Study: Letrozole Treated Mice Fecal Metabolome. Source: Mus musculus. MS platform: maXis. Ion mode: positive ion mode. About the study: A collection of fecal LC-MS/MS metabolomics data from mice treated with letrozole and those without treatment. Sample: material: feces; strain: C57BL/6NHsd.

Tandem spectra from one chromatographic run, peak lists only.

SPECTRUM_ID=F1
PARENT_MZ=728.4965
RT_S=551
	728.4913 = 50
	726.5002 = 18
	685.3954 = 13
	679.4547 = 25
	621.4097 = 17
	615.3947 = 12
	563.3657 = 22
	507.3348 = 13
	505.3430 = 16
	447.2965 = 28
	423.2723 = 13
	366.1396 = 38
	365.1356 = 100
	337.1048 = 27
	309.1833 = 17
	291.2130 = 31
	233.1724 = 31
	224.1459 = 12
	205.1401 = 16
	203.1586 = 12
	195.1442 = 12
	186.1182 = 16
	177.1101 = 12
	175.1281 = 47
	159.1346 = 12
	158.1214 = 13
	133.0815 = 12
	99.0947 = 12
//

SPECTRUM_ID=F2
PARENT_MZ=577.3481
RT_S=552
	577.3488 = 100
	575.4293 = 6
	547.3035 = 4
	525.4780 = 4
	400.2591 = 4
	389.2950 = 5
	366.1375 = 9
	365.1333 = 12
	338.1052 = 4
	337.1031 = 28
	333.2828 = 4
	308.1167 = 4
	280.2305 = 7
	267.1452 = 4
	261.1073 = 8
	217.1930 = 4
	204.0358 = 4
	185.8942 = 4
	183.0580 = 4
	175.1378 = 7
	173.0794 = 9
	137.1261 = 5
	133.0783 = 4
	133.0485 = 4
	107.0827 = 3
	103.0358 = 6
	96.0825 = 5
	95.0794 = 8
//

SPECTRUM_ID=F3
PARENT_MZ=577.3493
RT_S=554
	577.3451 = 100
	553.3130 = 8
	540.3311 = 8
	511.3051 = 5
	503.3331 = 6
	481.2738 = 5
	463.3452 = 6
	444.2660 = 5
	420.2667 = 5
	365.1318 = 41
	361.2349 = 5
	354.8722 = 6
	339.1202 = 5
	338.1099 = 15
	337.1017 = 41
	331.2057 = 5
	313.1987 = 6
	279.2290 = 5
	265.1695 = 8
	265.1355 = 6
	197.1303 = 9
	197.0789 = 9
	165.1096 = 6
	151.0760 = 6
	137.1306 = 5
	115.0632 = 7
	109.0977 = 7
	103.0390 = 7
//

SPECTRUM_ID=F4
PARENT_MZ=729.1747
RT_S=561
	727.5098 = 15
	727.1176 = 10
	726.1414 = 10
	725.8374 = 14
	725.4617 = 15
	595.3420 = 13
	537.3339 = 11
	503.3125 = 12
	463.2823 = 14
	418.2085 = 10
	417.2520 = 10
	337.1066 = 42
	309.2214 = 15
	305.1481 = 15
	291.2097 = 27
	233.1723 = 30
	197.1158 = 11
	195.0832 = 10
	191.1233 = 19
	186.1167 = 10
	177.1091 = 15
	175.1284 = 100
	157.1190 = 21
	147.0968 = 15
	135.1062 = 14
	133.0839 = 23
	117.0879 = 28
	115.0701 = 11
//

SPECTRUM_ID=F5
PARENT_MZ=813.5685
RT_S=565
	811.5433 = 18
	810.5978 = 17
	810.1796 = 13
	679.4190 = 18
	558.4017 = 15
	556.4216 = 15
	468.3590 = 33
	407.2869 = 14
	398.2729 = 12
	389.2526 = 11
	366.1443 = 11
	365.1311 = 15
	337.0945 = 13
	309.2252 = 13
	291.2121 = 11
	291.1789 = 18
	253.1865 = 11
	244.1611 = 11
	233.1743 = 54
	231.1594 = 12
	226.9497 = 11
	215.1418 = 16
	206.1404 = 22
	184.0676 = 12
	175.1297 = 100
	157.1185 = 41
	117.0863 = 46
	115.0712 = 18
//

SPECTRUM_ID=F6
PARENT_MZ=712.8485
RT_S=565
	710.5500 = 14
	709.4611 = 13
	596.3701 = 12
	473.2887 = 12
	413.2796 = 13
	405.2498 = 13
	367.1400 = 15
	366.1461 = 13
	349.2561 = 29
	339.2793 = 12
	337.1034 = 20
	333.1959 = 12
	293.2084 = 12
	291.2123 = 24
	235.1536 = 15
	234.1712 = 17
	233.8056 = 13
	233.1735 = 38
	215.1364 = 13
	177.1088 = 13
	175.1301 = 100
	157.1197 = 24
	135.0999 = 19
	133.0828 = 25
	117.0862 = 74
	115.0725 = 17
	99.0746 = 26
	87.0401 = 17
//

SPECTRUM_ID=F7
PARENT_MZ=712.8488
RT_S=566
	696.4465 = 15
	679.4689 = 15
	381.2498 = 15
	367.1494 = 17
	366.1322 = 37
	365.1272 = 30
	341.2160 = 18
	337.1035 = 44
	311.1982 = 19
	291.2122 = 27
	284.2597 = 15
	283.1737 = 16
	234.1702 = 20
	233.1753 = 86
	215.1648 = 16
	197.1108 = 31
	177.1115 = 19
	176.1382 = 14
	175.1313 = 100
	173.1141 = 15
	157.1199 = 27
	147.0982 = 19
	133.0833 = 38
	129.0867 = 16
	117.0885 = 61
	115.0737 = 20
	101.0926 = 14
	99.0783 = 28
//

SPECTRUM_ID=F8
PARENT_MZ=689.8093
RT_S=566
	681.4066 = 12
	651.4154 = 12
	528.4955 = 20
	491.2963 = 11
	467.3218 = 13
	397.2318 = 13
	391.2818 = 15
	388.2365 = 11
	381.2485 = 13
	377.2058 = 11
	373.2663 = 12
	355.2636 = 28
	337.1033 = 17
	314.2773 = 30
	313.2718 = 100
	291.2135 = 26
	283.2592 = 15
	239.2323 = 36
	235.1582 = 11
	233.1709 = 16
	215.1605 = 15
	177.1095 = 22
	175.1293 = 28
	173.1267 = 12
	159.1343 = 13
	157.1202 = 38
	117.0852 = 28
	107.0755 = 11
//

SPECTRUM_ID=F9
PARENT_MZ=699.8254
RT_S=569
	667.4193 = 11
	665.4360 = 14
	554.3533 = 12
	549.3207 = 13
	518.3584 = 12
	447.2922 = 11
	421.2413 = 17
	419.2255 = 11
	409.2837 = 12
	396.7424 = 12
	337.0938 = 17
	291.2122 = 33
	257.1400 = 14
	255.1578 = 13
	239.1466 = 24
	235.1525 = 14
	233.1716 = 47
	215.1586 = 20
	205.1389 = 19
	175.1290 = 74
	163.0703 = 24
	158.0900 = 17
	147.0978 = 18
	133.0845 = 18
	117.0869 = 100
	115.0700 = 52
	99.0776 = 12
	87.0376 = 16
//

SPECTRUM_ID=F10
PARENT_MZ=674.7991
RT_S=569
	672.4854 = 2
	622.4094 = 3
	596.3384 = 2
	544.3865 = 3
	517.3085 = 2
	501.3158 = 2
	463.2950 = 3
	455.2706 = 2
	447.2868 = 4
	421.2750 = 2
	419.2636 = 2
	417.7357 = 2
	407.2971 = 2
	366.1393 = 3
	365.1334 = 100
	361.2561 = 3
	359.8759 = 2
	337.1014 = 56
	291.2246 = 3
	233.1735 = 10
	177.1102 = 4
	175.1323 = 8
	163.0946 = 2
	157.1214 = 6
	133.0850 = 2
	117.0881 = 14
	116.0744 = 2
	99.0767 = 3
//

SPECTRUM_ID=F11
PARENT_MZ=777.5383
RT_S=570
	703.4575 = 7
	650.9113 = 7
	518.3713 = 8
	463.3118 = 14
	439.2819 = 7
	435.2490 = 11
	409.2646 = 12
	407.2932 = 8
	392.7844 = 9
	371.2256 = 8
	353.2200 = 8
	344.2506 = 7
	339.0977 = 11
	338.1075 = 32
	337.1012 = 100
	323.2074 = 7
	309.2221 = 7
	291.2166 = 11
	233.1721 = 23
	210.7870 = 7
	191.1263 = 7
	184.0715 = 11
	176.1316 = 11
	175.1298 = 25
	133.0834 = 34
	117.0865 = 28
	115.0710 = 12
	87.0366 = 17
//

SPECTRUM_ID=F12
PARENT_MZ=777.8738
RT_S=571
	735.5352 = 4
	681.4363 = 3
	639.3910 = 3
	464.3266 = 8
	463.3183 = 18
	399.2628 = 4
	389.3106 = 4
	358.2455 = 4
	342.2493 = 3
	339.1006 = 4
	338.1065 = 27
	337.1029 = 100
	323.2005 = 4
	291.2128 = 5
	249.1680 = 3
	234.1748 = 4
	233.1717 = 11
	215.1595 = 3
	210.1148 = 4
	177.1082 = 8
	175.1294 = 27
	173.1098 = 6
	157.1169 = 6
	147.0939 = 3
	133.0801 = 5
	117.0871 = 15
	97.0651 = 3
	89.0550 = 3
//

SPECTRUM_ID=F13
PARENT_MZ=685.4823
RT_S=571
	635.4218 = 13
	621.3967 = 14
	585.3713 = 14
	445.2755 = 13
	401.7481 = 13
	367.1388 = 21
	366.1089 = 12
	361.2140 = 13
	338.1061 = 18
	337.1068 = 20
	331.2837 = 18
	327.2072 = 12
	313.2683 = 100
	291.2287 = 15
	252.1572 = 14
	239.2386 = 20
	233.1717 = 65
	223.1537 = 15
	186.1287 = 14
	177.1095 = 25
	176.1323 = 20
	175.1288 = 49
	161.1136 = 14
	157.1145 = 27
	133.0809 = 20
	117.0875 = 92
	115.0722 = 42
	99.0824 = 13
//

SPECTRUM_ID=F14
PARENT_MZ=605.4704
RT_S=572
	605.4741 = 100
	587.5134 = 2
	497.3176 = 2
	467.7930 = 2
	447.2895 = 4
	439.7847 = 3
	439.2767 = 2
	438.2858 = 3
	409.2600 = 2
	391.2278 = 2
	365.1685 = 3
	365.1284 = 4
	337.1201 = 2
	334.2400 = 3
	331.2360 = 2
	322.2394 = 2
	321.2378 = 8
	311.1985 = 2
	309.1161 = 3
	308.2279 = 7
	307.2209 = 26
	293.2413 = 3
	218.1992 = 2
	209.1319 = 2
	191.1155 = 2
	177.1086 = 2
	159.0837 = 2
	149.0932 = 2
//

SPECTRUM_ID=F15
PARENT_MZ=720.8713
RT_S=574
	717.4807 = 13
	674.5041 = 13
	621.4456 = 15
	621.4152 = 20
	563.3743 = 15
	483.3477 = 23
	427.2918 = 13
	425.3078 = 16
	390.2476 = 16
	389.2460 = 15
	378.7760 = 17
	367.2657 = 12
	349.2521 = 13
	337.1051 = 26
	291.2141 = 24
	273.1868 = 15
	251.1750 = 15
	233.1725 = 94
	215.1541 = 13
	191.1246 = 13
	184.0714 = 13
	175.1274 = 100
	159.1335 = 16
	157.1206 = 27
	133.0823 = 21
	117.0866 = 85
	116.0734 = 15
	108.0844 = 16
//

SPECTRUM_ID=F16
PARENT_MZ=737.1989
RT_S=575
	718.5187 = 16
	549.3524 = 15
	483.3481 = 16
	465.3503 = 13
	447.2899 = 18
	433.2762 = 17
	425.2707 = 12
	393.2098 = 15
	389.2428 = 17
	350.2585 = 14
	349.2532 = 14
	337.1048 = 15
	309.2280 = 17
	291.2116 = 29
	237.1720 = 13
	234.1750 = 21
	233.1698 = 42
	219.1579 = 15
	209.1329 = 13
	192.1556 = 16
	177.1263 = 13
	175.1301 = 61
	161.1161 = 16
	157.1186 = 30
	133.0809 = 16
	117.0848 = 100
	115.0716 = 49
	89.0559 = 14
//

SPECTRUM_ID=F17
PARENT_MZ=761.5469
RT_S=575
	695.4591 = 12
	662.4731 = 10
	604.4351 = 14
	483.3631 = 10
	448.2883 = 11
	445.2288 = 34
	375.2304 = 13
	349.2579 = 10
	337.0993 = 31
	332.8696 = 10
	325.2159 = 12
	291.2126 = 21
	283.1783 = 15
	235.1494 = 12
	234.1700 = 16
	233.1708 = 31
	191.1293 = 11
	177.1130 = 19
	175.1310 = 99
	159.1391 = 11
	147.0981 = 13
	135.1013 = 10
	133.1260 = 10
	133.0837 = 41
	117.0865 = 100
	115.0722 = 23
	99.0771 = 17
	87.0403 = 11
//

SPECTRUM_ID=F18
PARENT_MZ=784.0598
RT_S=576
	784.0597 = 52
	781.5710 = 18
	737.4988 = 29
	680.4412 = 19
	679.4523 = 23
	621.4219 = 35
	505.3336 = 46
	466.3604 = 17
	447.2914 = 40
	425.3075 = 25
	407.2944 = 27
	389.2535 = 30
	337.0989 = 20
	331.2230 = 24
	291.2148 = 38
	273.1864 = 56
	270.7064 = 18
	251.1837 = 26
	233.1709 = 84
	215.1432 = 49
	206.1376 = 31
	204.1489 = 18
	192.1570 = 21
	186.1199 = 32
	175.1270 = 100
	157.1189 = 45
	147.0976 = 22
	117.0887 = 95
//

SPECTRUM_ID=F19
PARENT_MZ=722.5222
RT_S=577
	679.4501 = 17
	622.4166 = 12
	621.4194 = 19
	563.3717 = 30
	525.3581 = 11
	483.3461 = 16
	465.3323 = 14
	447.2966 = 19
	438.2878 = 21
	408.3090 = 12
	407.3018 = 14
	390.2491 = 11
	371.2442 = 12
	331.2228 = 17
	291.2118 = 17
	251.1801 = 15
	247.8215 = 11
	244.1676 = 12
	233.1701 = 71
	215.1416 = 19
	186.1213 = 21
	176.1332 = 17
	175.1283 = 100
	157.1179 = 35
	137.1035 = 14
	133.0851 = 10
	117.0856 = 50
	115.0712 = 30
//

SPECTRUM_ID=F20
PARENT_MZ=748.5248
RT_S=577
	746.5190 = 11
	725.4578 = 14
	553.3014 = 13
	501.3495 = 11
	465.2671 = 11
	459.2814 = 10
	365.1321 = 12
	337.0989 = 19
	293.2043 = 10
	292.2172 = 10
	291.2119 = 35
	274.1972 = 11
	273.1819 = 16
	234.1753 = 24
	233.1720 = 59
	191.1235 = 14
	184.0674 = 14
	183.1003 = 10
	177.1436 = 11
	177.1118 = 23
	175.1289 = 100
	161.1152 = 17
	159.1327 = 11
	157.1174 = 17
	133.0804 = 23
	117.0866 = 41
	115.0718 = 23
	99.0745 = 16
//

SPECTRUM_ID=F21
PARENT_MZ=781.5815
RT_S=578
	737.5084 = 28
	680.4588 = 23
	679.4590 = 40
	621.4163 = 27
	561.3492 = 20
	505.3255 = 55
	503.3155 = 32
	465.3574 = 50
	447.2963 = 36
	445.2780 = 21
	429.2780 = 27
	389.2487 = 33
	367.2640 = 22
	349.2523 = 44
	337.1041 = 25
	302.2078 = 33
	291.2136 = 89
	262.1934 = 32
	233.1705 = 84
	215.1418 = 27
	186.1201 = 37
	176.1306 = 26
	175.1274 = 97
	159.1349 = 44
	157.1195 = 32
	117.0868 = 100
	115.0735 = 27
	99.0723 = 20
//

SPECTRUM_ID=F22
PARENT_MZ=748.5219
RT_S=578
	683.4348 = 15
	669.4445 = 14
	623.3981 = 14
	595.3321 = 15
	545.3713 = 15
	419.2617 = 19
	352.2260 = 15
	337.1039 = 23
	327.2052 = 24
	291.2109 = 29
	255.1507 = 14
	244.1663 = 14
	233.1701 = 100
	215.1569 = 25
	205.1392 = 21
	191.1257 = 32
	177.1070 = 52
	176.1321 = 16
	175.1293 = 35
	159.1315 = 26
	157.1199 = 35
	147.0983 = 21
	135.0870 = 19
	133.0837 = 24
	117.0855 = 96
	115.0713 = 53
	101.0886 = 15
	99.0745 = 27
//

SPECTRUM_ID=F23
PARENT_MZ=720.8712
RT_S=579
	679.4536 = 11
	621.4103 = 26
	564.3782 = 11
	563.3724 = 17
	505.3371 = 19
	465.3345 = 10
	447.2916 = 17
	409.2697 = 10
	389.2483 = 11
	367.2695 = 9
	349.2564 = 25
	337.1001 = 22
	331.2343 = 17
	302.2094 = 11
	291.2115 = 31
	273.1996 = 10
	255.1515 = 16
	233.1736 = 68
	205.1405 = 9
	186.1191 = 14
	177.1058 = 14
	175.1275 = 100
	166.1273 = 13
	157.1177 = 50
	133.0801 = 14
	117.0859 = 70
	115.0702 = 10
	87.0373 = 9
//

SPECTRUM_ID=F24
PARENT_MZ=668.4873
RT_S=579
	648.4310 = 12
	621.4272 = 15
	599.4326 = 19
	582.3423 = 14
	563.3795 = 15
	505.3423 = 22
	465.2480 = 14
	447.2969 = 12
	407.2286 = 15
	389.2516 = 18
	349.1839 = 18
	338.1023 = 17
	337.1063 = 21
	327.1975 = 21
	291.2137 = 28
	234.1737 = 23
	233.1723 = 89
	216.9223 = 17
	197.1112 = 15
	177.1070 = 19
	176.1356 = 16
	175.1301 = 90
	166.0826 = 12
	157.1161 = 20
	133.0844 = 25
	117.0867 = 100
	115.0706 = 27
	99.0760 = 24
//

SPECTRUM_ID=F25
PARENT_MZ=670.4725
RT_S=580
	653.4094 = 14
	621.4269 = 15
	618.4395 = 13
	599.4267 = 26
	581.3373 = 16
	564.3766 = 15
	563.3721 = 18
	503.3144 = 16
	491.3130 = 18
	460.3113 = 13
	447.2871 = 20
	389.2505 = 33
	349.2625 = 15
	349.2214 = 15
	337.1050 = 28
	327.1920 = 13
	291.2112 = 42
	239.1547 = 12
	233.1710 = 67
	186.1202 = 16
	176.1294 = 19
	175.1272 = 100
	166.1250 = 15
	159.1335 = 13
	157.1191 = 26
	117.0882 = 78
	115.0718 = 25
	99.0762 = 18
//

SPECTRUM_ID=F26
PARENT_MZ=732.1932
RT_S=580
	709.4970 = 9
	599.4147 = 10
	532.3707 = 11
	471.3223 = 10
	433.2692 = 12
	389.2451 = 11
	365.1333 = 15
	349.2537 = 11
	347.2056 = 9
	337.1041 = 16
	309.2181 = 9
	291.2162 = 17
	253.1607 = 9
	233.1691 = 22
	205.1389 = 18
	195.1450 = 17
	191.1223 = 17
	176.1348 = 13
	175.1296 = 100
	159.1310 = 9
	157.1177 = 29
	147.0960 = 14
	137.1050 = 13
	133.0799 = 19
	117.0860 = 60
	115.0724 = 15
	101.0919 = 9
	89.0565 = 13
//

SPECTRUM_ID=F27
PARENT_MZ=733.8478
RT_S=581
	491.3080 = 14
	447.2905 = 23
	408.3004 = 13
	407.2968 = 16
	390.2586 = 14
	389.7356 = 17
	366.1395 = 14
	365.1349 = 36
	337.1012 = 16
	309.2328 = 12
	291.2148 = 40
	255.1549 = 14
	253.1543 = 14
	234.1725 = 13
	233.1718 = 100
	191.1322 = 14
	177.1089 = 24
	176.1325 = 24
	175.1299 = 87
	166.1233 = 16
	161.1130 = 13
	157.1179 = 44
	147.0943 = 16
	133.0820 = 17
	118.0899 = 17
	117.0863 = 97
	115.0708 = 63
	99.0766 = 32
//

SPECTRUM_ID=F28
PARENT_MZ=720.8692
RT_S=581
	679.4647 = 30
	621.4213 = 24
	599.4238 = 16
	563.3726 = 34
	554.3650 = 19
	505.3325 = 49
	449.2679 = 16
	447.2921 = 37
	389.2520 = 22
	371.2351 = 18
	367.2655 = 21
	349.2568 = 30
	337.0954 = 24
	291.2089 = 30
	244.1622 = 20
	234.1733 = 34
	233.1707 = 94
	224.1680 = 16
	216.1277 = 24
	205.1390 = 20
	186.1188 = 25
	175.1288 = 100
	157.1198 = 36
	133.0851 = 20
	117.0862 = 71
	115.0690 = 37
	101.0912 = 18
	99.0766 = 27
//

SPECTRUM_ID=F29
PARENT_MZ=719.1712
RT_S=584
	680.4607 = 10
	679.4573 = 17
	621.4204 = 17
	563.3705 = 20
	523.3795 = 12
	505.3333 = 11
	447.2899 = 18
	389.2509 = 13
	349.2583 = 16
	291.2167 = 36
	238.1430 = 10
	235.1563 = 10
	234.1776 = 12
	233.1720 = 44
	197.1144 = 10
	186.1188 = 18
	177.1065 = 16
	176.1344 = 14
	175.1285 = 100
	173.1145 = 10
	159.1365 = 11
	157.1180 = 39
	137.1033 = 14
	133.0832 = 20
	117.0866 = 66
	115.0733 = 30
	99.0745 = 14
	87.0380 = 18
//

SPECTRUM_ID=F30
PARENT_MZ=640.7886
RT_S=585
	621.4062 = 16
	609.3848 = 34
	563.3864 = 22
	505.3391 = 21
	493.3008 = 18
	447.2933 = 32
	447.2438 = 14
	413.2722 = 14
	409.2624 = 18
	389.2564 = 19
	377.2161 = 18
	372.2538 = 15
	356.2324 = 16
	338.8960 = 13
	337.0977 = 13
	331.2056 = 13
	297.1852 = 36
	291.2164 = 21
	239.1456 = 30
	233.1734 = 58
	186.1360 = 13
	186.1162 = 22
	176.1333 = 17
	175.1302 = 38
	157.1180 = 28
	117.0870 = 100
	115.0722 = 49
	99.0758 = 13
//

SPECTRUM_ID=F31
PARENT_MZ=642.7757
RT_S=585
	622.4155 = 11
	621.4177 = 17
	609.3775 = 20
	607.4100 = 17
	564.3731 = 13
	563.3669 = 12
	551.3268 = 15
	519.8257 = 11
	505.3291 = 21
	493.2975 = 12
	490.3189 = 12
	447.2859 = 16
	435.2427 = 12
	429.2778 = 16
	389.2492 = 25
	377.2081 = 12
	374.2280 = 11
	319.1678 = 16
	279.1687 = 13
	255.1511 = 20
	233.1695 = 36
	215.1420 = 12
	177.1133 = 23
	176.1305 = 22
	175.1300 = 61
	173.1102 = 13
	133.0829 = 16
	117.0865 = 100
//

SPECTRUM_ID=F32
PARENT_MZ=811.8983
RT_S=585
	778.5500 = 11
	692.4857 = 11
	600.3743 = 11
	563.3851 = 11
	505.3345 = 25
	426.7680 = 10
	415.2507 = 10
	407.2962 = 13
	389.2465 = 20
	291.2191 = 15
	273.1839 = 18
	262.1901 = 21
	251.1815 = 17
	234.1776 = 10
	233.1739 = 46
	215.1391 = 11
	186.1197 = 40
	184.0696 = 11
	177.1085 = 18
	175.1293 = 67
	161.1145 = 11
	159.1306 = 10
	157.1215 = 32
	133.0827 = 40
	117.0862 = 100
	115.0714 = 19
	101.0901 = 10
	99.0748 = 11
//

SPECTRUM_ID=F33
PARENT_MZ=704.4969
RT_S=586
	621.4331 = 2
	581.3428 = 2
	421.2329 = 2
	419.2612 = 2
	410.2905 = 2
	389.2626 = 2
	371.2272 = 2
	366.1350 = 11
	365.1329 = 100
	337.0985 = 4
	308.2951 = 2
	291.2139 = 5
	235.1486 = 3
	233.1689 = 6
	197.1153 = 2
	194.1181 = 3
	191.1219 = 2
	186.1215 = 4
	177.1105 = 2
	176.1329 = 2
	175.1290 = 12
	166.0840 = 3
	163.0699 = 3
	157.1195 = 9
	147.1055 = 2
	133.0816 = 6
	117.0860 = 9
	115.0704 = 3
//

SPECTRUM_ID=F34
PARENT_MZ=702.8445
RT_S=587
	679.4620 = 7
	671.4274 = 8
	653.3945 = 9
	635.4251 = 8
	625.3821 = 8
	505.3555 = 9
	476.2953 = 8
	429.2774 = 7
	371.2360 = 9
	365.1327 = 100
	337.1052 = 12
	307.1834 = 8
	305.1452 = 8
	292.2201 = 13
	291.2141 = 24
	253.1587 = 8
	239.1459 = 7
	233.1705 = 38
	191.1329 = 14
	177.1085 = 9
	175.1286 = 46
	173.1100 = 9
	163.0787 = 9
	157.1187 = 30
	147.1005 = 8
	117.0880 = 42
	115.0739 = 17
	99.0783 = 11
//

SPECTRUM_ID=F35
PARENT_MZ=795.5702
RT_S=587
	793.5600 = 11
	792.5599 = 12
	695.4631 = 10
	653.4135 = 10
	445.2631 = 13
	429.2686 = 10
	349.2568 = 15
	341.2162 = 10
	337.1017 = 12
	291.2125 = 27
	287.1558 = 11
	251.1840 = 10
	239.1448 = 18
	233.1720 = 57
	210.1128 = 12
	205.1444 = 13
	191.1248 = 10
	177.1095 = 14
	175.1289 = 100
	159.1344 = 16
	158.1231 = 11
	157.1173 = 23
	151.0922 = 10
	133.0853 = 28
	117.0880 = 55
	115.0723 = 26
	108.0834 = 11
	89.0543 = 10
//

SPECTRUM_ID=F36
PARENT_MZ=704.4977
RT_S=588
	651.3961 = 2
	621.4261 = 4
	563.3760 = 3
	505.3368 = 4
	447.2917 = 3
	407.2989 = 3
	366.1369 = 11
	365.1345 = 100
	355.2292 = 3
	338.1052 = 2
	337.1064 = 3
	291.2119 = 2
	267.1749 = 2
	239.1434 = 2
	234.1728 = 3
	233.1721 = 13
	215.1442 = 2
	195.1185 = 3
	191.1238 = 5
	177.1087 = 6
	176.1309 = 2
	175.1280 = 18
	174.1148 = 2
	157.1180 = 2
	134.0849 = 2
	133.0840 = 4
	117.0856 = 13
	115.0701 = 4
//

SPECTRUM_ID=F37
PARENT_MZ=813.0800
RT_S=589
	813.0729 = 23
	810.6008 = 11
	795.5439 = 10
	737.5030 = 18
	679.4580 = 22
	621.4171 = 18
	563.3708 = 21
	561.3537 = 11
	505.3348 = 25
	465.3407 = 13
	447.2897 = 31
	389.2513 = 20
	349.2554 = 22
	302.2053 = 25
	291.2126 = 38
	273.1842 = 25
	244.1629 = 24
	233.1706 = 58
	215.1430 = 23
	186.1197 = 27
	176.1343 = 13
	175.1289 = 91
	159.1338 = 11
	157.1189 = 46
	117.0865 = 100
	115.0700 = 30
	101.0933 = 16
	99.0728 = 10
//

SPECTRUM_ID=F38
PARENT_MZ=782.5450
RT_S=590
	753.5063 = 13
	633.4343 = 10
	621.4119 = 10
	563.3783 = 10
	535.3566 = 10
	463.2818 = 10
	445.2330 = 11
	421.2321 = 12
	405.2466 = 13
	349.2486 = 13
	337.1010 = 15
	325.2123 = 11
	291.2163 = 27
	244.1618 = 13
	233.1715 = 77
	215.1612 = 15
	177.1101 = 16
	176.1334 = 13
	175.1304 = 100
	161.1125 = 10
	159.1349 = 23
	157.1191 = 38
	137.1001 = 10
	133.0842 = 14
	117.0862 = 58
	115.0715 = 36
	99.0770 = 30
	87.0398 = 24
//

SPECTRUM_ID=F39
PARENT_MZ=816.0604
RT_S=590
	816.0589 = 100
	814.0675 = 12
	813.5875 = 41
	813.0829 = 24
	795.5433 = 14
	737.4994 = 19
	680.4650 = 12
	679.4563 = 22
	661.4547 = 10
	621.4158 = 24
	563.3755 = 23
	505.3286 = 17
	447.2948 = 38
	389.2459 = 21
	331.2052 = 10
	302.7057 = 14
	302.2015 = 21
	291.2108 = 14
	273.1822 = 16
	244.1629 = 21
	233.1709 = 36
	215.1427 = 30
	186.1203 = 37
	175.1300 = 46
	159.1325 = 11
	157.1173 = 50
	117.0871 = 32
	115.0694 = 17
//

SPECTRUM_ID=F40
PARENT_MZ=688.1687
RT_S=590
	653.4391 = 16
	639.3840 = 15
	523.2961 = 19
	447.2916 = 17
	419.2590 = 20
	405.2355 = 12
	393.2503 = 11
	389.2587 = 15
	365.1309 = 15
	337.1049 = 17
	314.2738 = 12
	313.2669 = 55
	291.2140 = 26
	289.1634 = 13
	283.1688 = 26
	240.1571 = 13
	239.1410 = 31
	235.1536 = 12
	233.1713 = 100
	219.1523 = 12
	215.1608 = 12
	195.1344 = 11
	177.1106 = 24
	175.1295 = 78
	157.1191 = 42
	117.0853 = 72
	115.0707 = 54
	99.0754 = 17
//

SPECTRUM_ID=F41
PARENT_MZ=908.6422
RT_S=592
	908.6422 = 100
	906.6702 = 26
	906.6141 = 15
	906.1747 = 48
	905.6705 = 25
	709.4661 = 13
	679.4680 = 15
	637.4054 = 16
	579.3798 = 14
	483.3510 = 11
	443.3359 = 12
	407.2999 = 18
	399.0463 = 14
	322.2184 = 13
	311.2906 = 28
	291.2190 = 17
	290.7206 = 19
	273.1867 = 29
	252.1703 = 13
	244.1594 = 13
	233.1721 = 45
	176.1329 = 14
	175.1297 = 42
	159.1363 = 27
	157.1175 = 12
	129.0869 = 19
	117.0853 = 32
	100.0826 = 12
//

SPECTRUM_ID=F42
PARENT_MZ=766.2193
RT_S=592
	766.2278 = 12
	763.5484 = 15
	725.4785 = 14
	653.4116 = 15
	479.2783 = 14
	407.3004 = 26
	337.1054 = 19
	325.2192 = 20
	323.1945 = 13
	301.1595 = 13
	292.2212 = 15
	291.2153 = 17
	273.1837 = 12
	249.1670 = 22
	233.1725 = 61
	223.1391 = 12
	221.1337 = 21
	215.1563 = 15
	191.1217 = 18
	177.1124 = 22
	175.1294 = 100
	157.1216 = 32
	147.0965 = 19
	133.0823 = 35
	117.0865 = 82
	115.1072 = 11
	115.0708 = 60
	99.0765 = 12
//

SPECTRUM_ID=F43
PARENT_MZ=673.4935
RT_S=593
	653.4130 = 11
	623.3959 = 14
	621.4241 = 12
	579.3847 = 15
	449.2730 = 14
	447.2925 = 12
	443.3038 = 11
	420.2695 = 13
	389.2516 = 22
	369.2516 = 12
	365.1329 = 38
	338.1058 = 12
	337.1022 = 80
	291.2153 = 36
	234.1812 = 15
	233.1719 = 47
	231.1550 = 12
	226.9484 = 11
	216.1631 = 11
	215.1621 = 15
	191.1277 = 13
	187.1144 = 12
	177.1079 = 18
	175.1286 = 100
	157.1208 = 41
	117.0874 = 82
	115.0721 = 18
	99.0726 = 21
//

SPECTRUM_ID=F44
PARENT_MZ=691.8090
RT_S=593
	680.4695 = 14
	679.4549 = 27
	649.4011 = 11
	621.4231 = 23
	564.3785 = 11
	563.3701 = 20
	523.3055 = 14
	505.3299 = 25
	465.2655 = 19
	447.2920 = 18
	421.2427 = 12
	407.2207 = 11
	349.2562 = 14
	349.1826 = 20
	337.1037 = 17
	313.2710 = 14
	291.2103 = 17
	273.1986 = 12
	233.1724 = 46
	215.1593 = 13
	197.1097 = 12
	186.1239 = 18
	175.1301 = 100
	159.1355 = 11
	157.1194 = 30
	117.0869 = 55
	115.0691 = 20
	99.0735 = 11
//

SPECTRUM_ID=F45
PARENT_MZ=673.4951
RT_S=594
	621.4146 = 25
	537.3183 = 17
	447.2946 = 17
	425.2747 = 16
	389.2483 = 22
	377.2475 = 15
	365.1288 = 24
	363.1948 = 15
	358.2788 = 17
	355.2545 = 15
	349.2608 = 19
	337.1042 = 99
	291.2163 = 45
	283.1729 = 29
	260.1598 = 19
	255.1569 = 16
	233.1747 = 83
	177.1085 = 25
	176.1370 = 20
	175.1310 = 70
	157.1177 = 37
	137.1046 = 18
	118.0882 = 19
	117.0888 = 100
	115.0703 = 29
	101.0931 = 16
	99.0755 = 33
	87.0410 = 21
//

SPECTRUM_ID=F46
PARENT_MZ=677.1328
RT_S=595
	366.1379 = 16
	365.1345 = 100
	338.1053 = 6
	337.1029 = 50
	291.2112 = 1
	233.1701 = 3
	175.1317 = 2
	157.1185 = 2
	117.0869 = 3
	115.0715 = 1
//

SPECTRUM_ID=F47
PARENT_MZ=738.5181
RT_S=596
	738.5184 = 26
	736.5248 = 13
	698.4321 = 13
	667.4210 = 12
	648.4492 = 12
	563.3743 = 15
	546.3743 = 12
	503.3247 = 13
	491.3200 = 17
	365.1388 = 28
	337.1049 = 20
	291.2183 = 27
	283.1666 = 12
	277.2004 = 13
	273.1862 = 22
	264.1793 = 19
	237.1655 = 14
	233.1707 = 100
	215.1495 = 12
	177.1123 = 19
	175.1287 = 78
	159.1346 = 17
	157.1183 = 38
	133.0857 = 12
	117.0867 = 76
	115.0708 = 57
	99.0732 = 12
	87.0385 = 12
//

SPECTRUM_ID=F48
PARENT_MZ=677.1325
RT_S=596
	563.3780 = 1
	447.2908 = 1
	389.2551 = 1
	367.1446 = 1
	366.1375 = 16
	365.1339 = 100
	338.1045 = 6
	337.1030 = 52
	291.2155 = 1
	244.1589 = 1
	234.1760 = 1
	233.1718 = 4
	186.1229 = 1
	177.1097 = 1
	175.1296 = 4
	157.1181 = 1
	117.0875 = 5
	99.0758 = 1
//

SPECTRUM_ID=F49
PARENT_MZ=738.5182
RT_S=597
	723.4858 = 21
	665.4449 = 15
	588.4030 = 12
	546.3810 = 13
	479.2855 = 11
	447.2909 = 11
	405.2524 = 12
	349.2607 = 14
	338.1075 = 16
	331.2291 = 12
	309.1940 = 15
	291.2161 = 17
	283.1776 = 11
	263.1870 = 13
	253.1987 = 12
	249.1679 = 11
	233.1720 = 52
	177.1083 = 24
	175.1300 = 100
	173.1169 = 17
	166.1214 = 14
	159.1355 = 16
	157.1190 = 53
	133.0830 = 26
	117.0863 = 67
	115.0695 = 12
	103.0341 = 11
	99.0754 = 21
//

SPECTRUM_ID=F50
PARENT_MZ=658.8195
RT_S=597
	655.4908 = 13
	603.3990 = 13
	579.3670 = 11
	541.3829 = 13
	505.3411 = 22
	447.2903 = 20
	425.3030 = 12
	413.2754 = 15
	409.2358 = 12
	389.2496 = 23
	377.2137 = 20
	365.1290 = 12
	339.8805 = 10
	337.1000 = 14
	291.2106 = 20
	273.1839 = 15
	233.1717 = 49
	215.1594 = 16
	186.1222 = 18
	175.1302 = 100
	173.1141 = 20
	165.1024 = 13
	158.1218 = 13
	157.1196 = 27
	137.1049 = 18
	133.0799 = 17
	117.0878 = 83
	115.0734 = 31
//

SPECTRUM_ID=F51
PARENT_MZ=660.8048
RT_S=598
	658.5140 = 21
	623.4080 = 20
	621.3931 = 18
	563.3738 = 23
	491.3159 = 13
	487.3135 = 14
	447.2920 = 32
	438.2872 = 15
	435.2495 = 19
	411.2805 = 14
	389.2446 = 15
	337.0997 = 26
	331.2150 = 20
	309.2248 = 21
	293.7154 = 13
	291.2145 = 37
	273.1872 = 14
	251.1824 = 17
	239.1461 = 14
	233.1718 = 62
	177.1105 = 30
	175.1292 = 100
	157.1176 = 38
	147.0988 = 14
	133.0823 = 23
	117.0860 = 52
	115.0712 = 30
	108.0821 = 20
//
